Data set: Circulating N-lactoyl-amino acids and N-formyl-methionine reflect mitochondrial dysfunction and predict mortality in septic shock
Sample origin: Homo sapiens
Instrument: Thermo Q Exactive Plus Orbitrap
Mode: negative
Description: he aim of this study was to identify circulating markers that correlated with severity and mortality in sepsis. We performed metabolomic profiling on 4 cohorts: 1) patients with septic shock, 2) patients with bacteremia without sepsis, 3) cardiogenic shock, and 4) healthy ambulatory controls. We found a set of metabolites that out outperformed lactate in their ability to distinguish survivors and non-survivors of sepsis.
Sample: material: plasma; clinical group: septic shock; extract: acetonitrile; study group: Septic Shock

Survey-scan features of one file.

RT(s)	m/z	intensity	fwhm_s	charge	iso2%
222	131.035	5.2e5	12	-	-
222	201.113	4.1e5	6	-	-
222	119.045	3.7e5	12	-	-
222	105.019	3.3e5	10	-	-
222	159.066	3.0e5	10	-	-
222	304.103	2.9e5	8	-	-
222	187.098	2.5e5	11	-	-
222	391.115	2.3e5	7	-	-
222	108.030	2.0e5	11	-	-
222	287.113	1.8e5	6	-	-
222	112.015	1.7e5	18	-	-
222	337.168	1.7e5	7	2	-
222	435.151	1.5e5	5	-	-
222	123.949	1.4e5	28	-	-
222	157.062	1.1e5	12	-	-
222	123.048	1.1e5	12	-	-
222	156.067	9.6e4	19	-	-
222	305.102	9.4e4	8	-	-
222	121.033	9.1e4	8	-	-
222	115.006	7.5e4	10	-	-
222	361.151	6.7e4	8	-	-
222	192.067	4.6e4	8	-	-
224	142.051	9.4e5	12	1	-
224	94.981	8.6e5	5	-	-
224	79.957	8.1e5	5	-	-
224	105.053	7.8e5	5	-	-
224	161.082	7.7e5	4	-	-
224	88.004	7.3e5	12	-	-
224	99.045	7.2e5	5	-	-
224	183.139	6.8e5	5	-	-
224	129.056	6.7e5	21	1	-
224	237.025	6.5e5	4	-	-
224	129.036	6.5e5	6	-	-
224	158.082	6.3e5	6	-	-
224	283.264	5.4e5	16	1	-
224	167.046	5.3e5	8	-	-
224	311.071	5.2e5	6	-	-
224	222.077	4.7e5	5	-	-
224	145.051	4.5e5	8	-	-
224	143.035	4.4e5	5	-	-
224	182.028	4.1e5	5	-	-
224	126.031	4.1e5	13	-	-
224	144.067	3.7e5	11	-	-
224	173.082	3.5e5	11	-	-
224	125.991	3.3e5	5	-	-
224	220.114	3.2e5	4	-	-
224	106.981	3.1e5	4	-	-
224	327.072	2.6e5	6	-	-
224	297.062	2.6e5	7	-	-
224	103.043	2.5e5	5	-	-
224	130.051	2.5e5	15	-	-
224	132.055	2.3e5	5	-	-
224	72.993	2.3e5	17	-	-
224	85.030	2.1e5	6	-	-
224	196.048	1.6e5	4	-	-
224	188.093	1.6e5	5	-	-
224	128.040	1.4e5	6	-	-
224	137.024	1.4e5	21	-	-
224	172.062	1.3e5	13	-	-
224	114.056	1.3e5	15	-	-
224	269.212	1.1e5	19	-	-
224	171.103	9.6e4	33	-	-
224	199.098	9.5e4	4	-	-
224	174.077	9.5e4	5	-	-
224	157.051	8.8e4	18	-	-
224	122.025	8.8e4	32	-	-
224	120.049	8.6e4	11	-	-
224	171.066	8.4e4	11	-	-
224	277.096	8.0e4	18	-	-
224	357.083	7.9e4	5	-	-
224	116.072	7.6e4	15	-	-
224	156.030	7.0e4	10	-	-
224	243.124	6.9e4	11	-	-
224	133.061	6.9e4	12	-	-
224	123.020	5.2e4	23	-	-
224	127.076	4.8e4	11	-	-
225	151.026	9.1e5	11	-	-
225	90.019	7.4e5	18	-	-
225	111.045	7.2e5	5	-	-
225	287.124	5.6e5	5	2	-
225	251.129	4.9e5	5	-	-
225	74.025	4.7e5	16	-	-
225	103.044	3.9e5	5	-	-
225	144.030	3.8e5	5	-	-
225	279.233	3.5e5	16	1	-
225	281.249	3.4e5	18	1	-
225	260.096	3.3e5	6	-	-
225	251.021	2.9e5	6	-	-
225	275.095	2.6e5	5	-	-
225	103.037	2.5e5	7	-	-
225	249.061	2.4e5	14	-	-
225	481.245	2.1e5	12	1	-
225	182.950	1.9e5	10	-	-
225	112.040	1.6e5	17	-	-
225	159.030	1.6e5	6	-	-
225	284.991	1.5e5	7	-	-
225	186.114	1.4e5	5	-	-
225	210.033	1.4e5	5	-	-
225	351.147	1.4e5	11	-	-
225	143.071	1.4e5	24	-	-
225	250.025	1.4e5	8	-	-
225	84.009	1.2e5	17	-	-
225	254.040	8.7e4	5	-	-
225	145.087	8.4e4	6	-	-
225	185.082	7.8e4	12	-	-
225	297.244	6.9e4	16	-	-
225	297.028	6.4e4	5	-	-
226	115.040	6.4e5	15	-	-
226	573.238	4.4e5	11	1	-
226	128.047	4.0e5	7	-	-
226	139.007	2.3e5	4	-	-
226	305.055	2.0e5	10	-	-
226	267.035	1.5e5	7	-	-
226	523.255	1.4e5	9	-	-
226	315.095	1.3e5	11	-	-
226	158.046	1.2e5	8	-	-
226	321.156	1.1e5	5	-	-
226	303.012	1.0e5	15	-	-
226	247.100	8.8e4	5	-	-
226	88.041	8.8e4	26	-	-
226	91.051	8.8e4	27	-	-
226	278.938	8.3e4	19	-	-
226	110.025	7.7e4	27	-	-
226	307.052	7.2e4	5	-	-
226	304.605	7.1e4	6	-	-
226	781.813	6.3e4	7	-	-
226	356.916	5.5e4	20	-	-
226	105.038	5.3e4	26	-	-
227	230.997	7.8e5	5	-	-
227	330.919	4.0e5	16	-	-
227	100.004	3.1e5	8	-	-
227	149.097	1.8e5	5	-	-
227	239.040	1.6e5	5	-	-
227	495.037	1.6e5	5	-	-
227	328.998	1.5e5	10	-	-
227	243.160	1.5e5	9	-	-
227	93.035	1.2e5	6	-	-
227	230.023	1.2e5	6	-	-
227	92.975	1.2e5	31	-	-
227	325.166	1.1e5	6	-	-
227	164.023	9.6e4	6	-	-
227	497.034	9.3e4	5	-	-
227	441.142	9.1e4	19	-	-
227	328.002	8.3e4	10	-	-
227	187.121	5.1e4	5	-	-
229	233.084	7.4e5	7	1	-
229	207.014	4.5e5	10	-	-
229	597.365	3.6e5	7	1	-
229	217.108	3.0e5	7	-	-
229	236.103	2.9e5	7	-	-
229	163.007	2.2e5	6	-	-
229	323.134	2.0e5	10	2	-
229	232.087	1.9e5	7	-	-
229	206.017	1.3e5	9	-	-
229	259.013	1.1e5	6	-	-
229	337.058	1.0e5	6	-	-
229	137.987	9.9e4	7	-	-
229	641.355	9.4e4	11	-	-
229	168.041	8.1e4	9	-	-
229	110.036	7.6e4	15	-	-
229	150.056	6.1e4	10	-	-
229	359.135	6.0e4	7	-	-
230	224.028	9.5e5	7	-	-
230	208.935	7.6e5	7	-	-
230	273.146	4.4e5	6	1	-
230	270.066	4.2e5	5	-	-
230	272.100	3.3e5	6	2	-
230	210.932	2.9e5	7	-	-
230	312.073	2.5e5	6	-	-
230	242.044	2.5e5	7	-	-
230	306.032	2.2e5	7	-	-
230	303.002	2.1e5	6	-	-
230	226.024	2.1e5	7	-	-
230	251.095	2.0e5	7	-	-
230	202.072	1.7e5	6	-	-
230	395.208	1.4e5	6	-	-
230	300.629	1.3e5	5	-	-
230	248.064	1.1e5	12	-	-
230	293.105	1.1e5	5	-	-
230	399.196	1.1e5	5	-	-
230	545.207	9.1e4	7	-	-
230	277.145	7.5e4	7	-	-
230	136.040	7.0e4	12	-	-
230	244.041	6.8e4	5	-	-
230	130.087	4.6e4	15	-	-
231	334.660	7.6e5	4	2	-
231	160.936	6.5e5	5	-	-
231	315.042	6.3e5	10	1	-
231	166.835	4.2e5	9	-	-
231	220.971	4.2e5	10	-	-
231	181.072	4.2e5	7	-	-
231	539.250	4.1e5	5	-	-
231	319.998	3.7e5	5	-	-
231	456.134	3.5e5	6	-	-
231	193.035	3.2e5	5	-	-
231	115.015	3.2e5	14	-	-
231	121.051	2.6e5	9	-	-
231	100.023	2.6e5	6	-	-
231	343.995	2.6e5	7	-	-
231	500.279	2.5e5	9	-	-
